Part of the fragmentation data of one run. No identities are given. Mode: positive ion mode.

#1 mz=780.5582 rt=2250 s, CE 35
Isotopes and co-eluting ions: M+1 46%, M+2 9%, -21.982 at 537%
465.431,12
472.672,13
502.439,29
507.658,8
518.196,17
520.383,9
595.508,9
597.278,25
651.920,9
667.475,10
697.441,17
721.549,100
734.351,7
739.695,11

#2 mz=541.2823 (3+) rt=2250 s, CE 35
404.936,2
456.394,2
481.980,2
491.312,23
497.747,3
509.674,15
520.142,1
525.620,11
582.913,4
626.328,3
680.035,6
736.311,100
736.973,61
808.522,2

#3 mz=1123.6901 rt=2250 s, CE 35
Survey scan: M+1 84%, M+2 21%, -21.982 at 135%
864.524,2
949.604,2
994.605,3
995.574,7
1037.765,2
1038.665,3
1062.693,2
1065.795,33
1066.640,100
1067.684,4
1095.773,1
1096.685,4
1105.751,5
1106.609,27

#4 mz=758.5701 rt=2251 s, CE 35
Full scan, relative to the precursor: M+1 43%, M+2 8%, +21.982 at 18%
377.948,18
421.866,7
478.281,70
496.201,77
502.357,100
553.266,21
561.390,5
573.239,4
573.874,4
575.413,21
740.689,18

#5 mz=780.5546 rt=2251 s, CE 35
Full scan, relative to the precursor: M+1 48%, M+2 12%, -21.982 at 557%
319.196,6
450.778,9
500.335,40
502.392,9
518.347,6
520.245,17
597.420,68
603.485,5
630.036,11
674.270,6
697.346,14
721.352,100
722.498,8
762.526,14

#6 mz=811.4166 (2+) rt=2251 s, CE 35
666.264,12
680.242,44
681.096,15
722.855,13
727.998,7
736.773,100
737.538,31
788.369,17
789.069,10
794.054,7
1066.425,7
1164.633,11
1165.566,15
1222.628,9

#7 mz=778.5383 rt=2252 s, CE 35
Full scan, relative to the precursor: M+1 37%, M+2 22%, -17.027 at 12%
455.496,85
473.021,32
478.467,50
500.552,52
503.904,28
509.533,100
518.468,83
554.271,40
637.651,25
649.847,77
650.447,41
704.051,35
760.244,28
761.594,26

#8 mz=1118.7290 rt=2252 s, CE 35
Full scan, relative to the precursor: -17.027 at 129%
519.482,47
609.264,80
610.338,53
680.946,27
742.891,25
864.305,17
910.767,30
1009.440,100
1026.034,27
1082.506,42

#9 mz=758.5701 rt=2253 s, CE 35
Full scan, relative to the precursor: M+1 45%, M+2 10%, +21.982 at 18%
478.426,13
496.333,100
502.415,62
575.694,23
584.528,12

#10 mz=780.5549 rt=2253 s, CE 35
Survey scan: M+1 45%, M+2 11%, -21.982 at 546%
365.910,17
443.363,10
478.240,24
500.330,24
501.826,7
502.671,10
518.223,10
520.418,24
527.348,8
597.513,43
682.371,7
697.243,14
721.307,100
722.295,6

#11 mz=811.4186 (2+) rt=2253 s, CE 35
666.284,12
679.818,8
680.458,44
722.786,13
723.481,5
736.818,100
737.527,21
788.247,16
788.976,6
793.774,6
1066.446,7
1164.498,6
1165.500,15
1222.549,8

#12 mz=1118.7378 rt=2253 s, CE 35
347.216,12
430.011,4
496.152,4
500.317,3
593.457,3
610.201,100
768.357,28
852.278,11
956.052,8
1005.835,30
1073.869,5
1100.978,17

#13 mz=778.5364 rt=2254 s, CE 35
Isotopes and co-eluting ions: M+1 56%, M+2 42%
478.341,49
500.367,100
502.420,52
503.202,56
518.152,89
553.287,43
554.181,63
637.361,44
649.858,94
654.204,52
658.402,46
660.064,48
721.648,55
760.408,51

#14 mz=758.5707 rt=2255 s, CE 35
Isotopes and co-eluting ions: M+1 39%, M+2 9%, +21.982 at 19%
419.145,9
478.355,52
496.320,100
502.265,68
520.465,17
573.343,5
575.564,34
616.830,5
660.596,15

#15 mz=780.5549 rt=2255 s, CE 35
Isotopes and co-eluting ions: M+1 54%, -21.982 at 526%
500.435,15
501.239,5
502.468,13
518.305,7
519.930,22
523.367,8
548.260,27
580.100,8
597.518,25
608.281,9
697.339,32
721.445,100
722.485,6
762.128,13

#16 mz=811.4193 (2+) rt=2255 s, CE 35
666.239,14
680.225,52
680.931,14
722.754,12
723.475,6
728.057,7
736.743,100
737.485,34
788.576,30
793.732,13
1164.699,11
1165.539,17
1166.501,7
1222.564,8

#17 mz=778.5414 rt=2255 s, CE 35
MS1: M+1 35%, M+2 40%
259.169,10
395.465,18
449.506,20
500.412,100
502.390,50
553.495,67
608.317,15
637.969,35
649.887,18
661.538,11
665.653,12
700.556,11
737.229,22
742.504,33

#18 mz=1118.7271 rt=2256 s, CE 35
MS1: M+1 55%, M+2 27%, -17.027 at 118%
419.258,23
429.408,11
462.280,16
609.326,36
610.582,49
680.849,33
773.581,16
803.432,26
909.164,6
954.981,31
1097.409,100

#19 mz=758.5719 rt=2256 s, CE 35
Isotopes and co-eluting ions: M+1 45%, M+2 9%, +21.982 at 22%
281.176,8
369.033,9
462.766,25
478.203,100
496.304,98
502.335,89
520.212,35
573.729,13
740.397,14

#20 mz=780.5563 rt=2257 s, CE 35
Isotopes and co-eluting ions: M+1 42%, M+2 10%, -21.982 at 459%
450.378,18
479.296,14
500.267,39
502.387,23
520.395,55
568.266,18
597.477,23
635.601,8
680.373,9
697.354,25
721.277,100
747.935,7
759.532,10
762.367,23

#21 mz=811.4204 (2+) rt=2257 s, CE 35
666.140,12
680.231,44
681.095,15
722.798,12
736.777,100
737.468,34
788.347,22
789.069,7
793.942,7
1066.504,8
1164.565,7
1165.557,21
1166.550,4
1222.562,7

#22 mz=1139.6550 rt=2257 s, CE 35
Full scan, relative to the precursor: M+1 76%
914.542,1
1010.563,4
1053.545,3
1081.593,100
1082.554,3
1111.678,3
1121.549,39
1122.613,1

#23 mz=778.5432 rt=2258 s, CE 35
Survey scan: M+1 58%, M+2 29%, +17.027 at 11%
443.348,26
478.958,32
500.537,100
502.406,90
503.428,36
522.099,28
544.099,34
553.282,52
554.220,99
575.606,29
580.240,27
680.480,26
750.241,44
760.062,43

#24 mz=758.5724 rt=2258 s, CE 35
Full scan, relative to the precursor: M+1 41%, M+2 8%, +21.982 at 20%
419.001,2
443.210,4
478.197,60
496.590,20
502.436,100
520.346,12
573.568,21
575.527,7
636.962,10
646.513,10
660.703,4
738.636,10

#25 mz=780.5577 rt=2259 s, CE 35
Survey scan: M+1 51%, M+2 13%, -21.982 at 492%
500.355,17
502.589,24
518.185,12
520.240,30
524.029,9
534.257,14
548.499,18
560.177,22
597.462,30
636.404,13
682.294,11
697.624,23
721.360,100
762.077,48

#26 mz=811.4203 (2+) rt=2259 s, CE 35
666.256,11
680.191,43
680.991,16
722.790,9
728.095,5
736.948,100
788.535,16
793.992,6
1065.386,5
1066.441,6
1164.528,7
1165.529,17
1166.507,5
1222.606,4

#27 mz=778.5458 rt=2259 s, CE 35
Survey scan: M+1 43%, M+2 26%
455.267,14
478.379,30
479.416,22
500.265,51
502.486,25
518.292,100
549.449,14
553.840,22
581.530,23
595.538,25
609.435,14
649.773,41
719.446,19
759.738,13

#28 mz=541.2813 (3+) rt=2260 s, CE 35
456.224,1
481.945,1
491.363,9
497.919,3
509.697,10
525.069,1
525.762,5
582.951,2
626.351,2
680.014,5
736.499,100
737.471,1

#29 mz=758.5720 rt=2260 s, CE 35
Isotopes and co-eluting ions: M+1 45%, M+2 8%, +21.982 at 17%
422.317,4
443.404,5
478.432,63
496.463,100
501.498,11
502.327,97
520.042,5
573.488,11
575.572,6
740.334,18

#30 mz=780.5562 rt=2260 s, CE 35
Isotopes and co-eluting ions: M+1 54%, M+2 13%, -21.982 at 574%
396.273,6
409.316,10
437.261,5
464.039,9
471.332,8
500.431,16
502.450,13
518.269,10
520.254,24
565.113,4
597.486,28
697.419,11
721.301,100
722.358,4

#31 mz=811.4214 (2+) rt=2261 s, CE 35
666.261,11
666.965,4
680.340,49
722.778,9
723.469,5
728.065,4
736.922,100
737.935,5
788.540,18
793.645,6
1066.479,7
1164.583,8
1165.558,16
1222.565,6

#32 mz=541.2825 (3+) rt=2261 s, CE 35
453.771,1
456.359,2
481.903,1
491.337,14
497.609,3
509.714,10
524.950,1
525.668,8
582.634,1
626.321,1
680.100,5
736.541,100
737.412,2
808.454,2

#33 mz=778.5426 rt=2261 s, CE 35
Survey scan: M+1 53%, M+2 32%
362.230,18
421.377,11
478.445,30
489.125,6
497.227,6
500.349,100
502.424,43
518.312,11
533.379,15
637.903,7
650.527,25
677.240,13
756.586,8
761.366,10

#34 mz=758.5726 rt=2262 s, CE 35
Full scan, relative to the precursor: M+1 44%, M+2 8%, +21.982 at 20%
258.065,3
410.303,3
443.520,12
478.382,33
496.148,32
502.250,100
520.193,20
573.251,4
575.266,6
616.597,8
714.972,7

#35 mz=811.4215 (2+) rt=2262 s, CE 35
666.209,15
680.186,51
680.929,19
722.770,16
736.768,100
737.485,34
788.547,21
794.152,7
802.156,6
1066.466,9
1164.608,8
1165.495,17
1166.528,6
1222.570,10

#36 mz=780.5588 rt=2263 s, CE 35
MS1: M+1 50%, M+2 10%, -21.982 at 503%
402.048,7
441.321,10
502.480,52
518.385,26
520.457,18
597.512,91
628.664,17
686.196,13
697.186,14
721.471,100
751.021,7
760.511,9
762.029,9
762.648,20

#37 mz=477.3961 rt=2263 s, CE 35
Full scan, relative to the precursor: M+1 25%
219.216,8
256.231,5
303.107,6
322.979,6
337.403,28
341.157,11
368.387,6
419.428,9
423.771,7
441.319,47
456.040,9
459.218,100
460.410,11
463.045,9

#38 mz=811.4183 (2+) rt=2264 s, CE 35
666.461,13
680.212,45
680.997,16
722.787,13
728.140,7
736.770,100
737.399,26
738.002,5
788.602,25
794.006,9
1066.482,7
1164.418,8
1165.508,19
1222.562,8

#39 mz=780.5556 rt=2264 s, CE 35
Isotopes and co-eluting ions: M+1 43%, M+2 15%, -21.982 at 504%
457.795,6
500.368,40
502.668,14
518.505,9
551.515,9
569.390,12
572.350,11
575.423,7
597.486,41
629.244,25
721.292,100
741.801,7
754.211,11
762.549,14

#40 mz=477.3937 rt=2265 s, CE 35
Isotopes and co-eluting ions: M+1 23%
247.066,7
267.195,6
337.162,8
350.202,16
419.406,6
423.299,18
424.153,8
426.694,12
441.027,27
443.204,6
454.691,6
459.098,100
460.269,13
475.314,8

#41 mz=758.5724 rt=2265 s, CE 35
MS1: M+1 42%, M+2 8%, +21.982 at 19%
341.027,16
365.064,4
397.157,19
443.148,28
478.358,45
496.388,100
502.199,92
504.583,12
573.512,62
575.407,46
604.295,17
615.686,21

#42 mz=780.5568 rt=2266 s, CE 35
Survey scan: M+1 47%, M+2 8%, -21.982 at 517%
334.223,8
500.416,23
502.327,39
518.414,23
520.502,17
573.049,11
597.516,36
680.332,15
697.399,11
721.434,100
744.938,9
759.705,11
762.341,14
763.346,9

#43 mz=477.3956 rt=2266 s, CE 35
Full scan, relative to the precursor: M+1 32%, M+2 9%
192.004,23
245.254,22
282.302,27
338.334,47
348.816,40
350.245,47
359.203,19
365.102,31
405.409,25
423.379,20
441.254,95
459.270,100
460.303,69
468.429,20

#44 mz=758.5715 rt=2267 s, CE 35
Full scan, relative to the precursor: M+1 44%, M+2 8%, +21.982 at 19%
249.174,7
443.143,27
477.453,6
478.393,100
496.487,90
502.163,60
573.733,6
575.557,20
596.690,29
607.059,7
617.353,13
632.499,6
736.265,23
740.367,18

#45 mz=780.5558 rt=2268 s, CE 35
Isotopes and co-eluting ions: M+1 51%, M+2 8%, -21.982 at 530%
365.198,16
425.470,14
500.358,29
518.363,19
520.279,22
568.837,16
597.401,40
619.302,12
676.413,17
697.392,21
721.497,100
728.977,30
744.546,18
763.121,12

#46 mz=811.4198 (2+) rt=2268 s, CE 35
666.268,13
680.260,59
680.973,17
722.790,13
728.066,7
736.499,28
737.172,100
788.636,23
793.755,10
1066.386,7
1164.512,10
1165.533,17
1166.535,6
1222.548,7

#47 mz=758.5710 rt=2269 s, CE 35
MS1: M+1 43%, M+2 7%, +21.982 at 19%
422.088,4
478.471,52
496.350,63
502.446,100
519.985,1
575.429,4
617.408,16
678.637,5
726.055,25
730.342,3

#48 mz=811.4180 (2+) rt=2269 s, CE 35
666.249,13
680.329,71
722.806,15
728.166,7
736.745,100
737.474,39
788.673,27
793.266,6
794.043,10
1066.513,9
1164.490,9
1165.446,20
1166.501,6
1222.516,9

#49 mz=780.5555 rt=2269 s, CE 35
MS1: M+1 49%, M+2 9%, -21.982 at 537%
469.256,10
481.977,5
500.393,26
502.392,28
518.585,34
520.250,17
527.646,10
597.421,11
636.289,6
697.495,45
698.788,18
721.289,100
744.186,6
762.158,29

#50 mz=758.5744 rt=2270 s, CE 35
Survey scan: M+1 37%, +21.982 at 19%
478.402,8
496.416,100
502.453,88
519.986,3
575.569,6
683.416,15

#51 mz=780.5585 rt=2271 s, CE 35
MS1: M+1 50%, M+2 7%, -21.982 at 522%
225.012,9
500.283,30
501.471,12
502.278,65
518.427,34
575.402,8
597.503,67
619.224,10
628.114,30
662.511,12
697.205,16
721.408,100
722.342,16
724.049,9

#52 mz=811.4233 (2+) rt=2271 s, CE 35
666.220,11
680.401,50
723.038,14
728.064,6
736.814,100
737.509,22
788.493,23
794.041,9
1065.552,4
1066.547,8
1164.638,11
1165.531,16
1166.553,6
1222.550,6

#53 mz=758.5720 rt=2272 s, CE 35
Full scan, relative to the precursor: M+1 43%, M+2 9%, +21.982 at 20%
248.822,7
284.807,10
478.548,26
496.513,82
502.409,100
520.296,17
573.424,19
575.402,21
596.272,6
616.669,7
740.450,54

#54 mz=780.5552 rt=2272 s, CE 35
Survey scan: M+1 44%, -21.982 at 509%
402.126,8
492.285,14
500.273,16
502.457,34
518.244,21
520.345,10
582.644,8
597.330,23
599.299,8
606.411,7
680.331,13
697.518,11
721.233,100
763.382,9

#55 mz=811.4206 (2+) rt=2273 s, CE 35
666.192,13
680.246,46
681.022,15
722.964,14
728.025,5
736.817,100
737.548,21
788.593,18
793.601,10
1066.516,6
1164.546,7
1165.537,15
1166.551,5
1222.559,7

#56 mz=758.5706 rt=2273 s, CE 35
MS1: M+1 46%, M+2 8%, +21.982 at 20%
324.176,7
478.419,47
496.380,82
502.375,100
520.440,10
575.325,17
575.933,10
596.568,26
617.429,21
659.534,12
739.903,11

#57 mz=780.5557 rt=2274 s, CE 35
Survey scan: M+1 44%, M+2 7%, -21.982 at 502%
307.964,26
425.306,24
500.408,66
502.162,72
518.323,15
520.414,28
538.478,13
608.335,13
663.851,16
680.305,9
697.406,57
721.362,100
728.555,23
762.523,18

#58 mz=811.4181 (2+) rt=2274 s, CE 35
666.588,13
680.226,41
680.976,14
722.778,8
723.567,5
728.088,5
736.924,100
788.310,17
788.983,7
793.599,8
1066.510,8
1164.424,8
1165.460,15
1222.472,5

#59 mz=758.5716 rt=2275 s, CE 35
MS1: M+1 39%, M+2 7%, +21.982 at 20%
431.771,14
443.429,29
478.434,53
496.253,68
502.376,100
520.361,26
573.558,20
617.374,22
646.912,15
726.125,41

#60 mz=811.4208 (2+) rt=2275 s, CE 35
666.395,14
680.239,55
680.931,14
722.994,20
728.229,6
736.739,100
737.475,35
788.531,21
793.877,9
802.079,5
1066.567,10
1164.669,8
1165.570,15
1222.518,9

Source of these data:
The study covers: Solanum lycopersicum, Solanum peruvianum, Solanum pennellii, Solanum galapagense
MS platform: LTQ-FT (Thermo Fisher Scientific)
Sample: cultivar: LA1408; tissue: fruit; organism: Solanum galapagense
Data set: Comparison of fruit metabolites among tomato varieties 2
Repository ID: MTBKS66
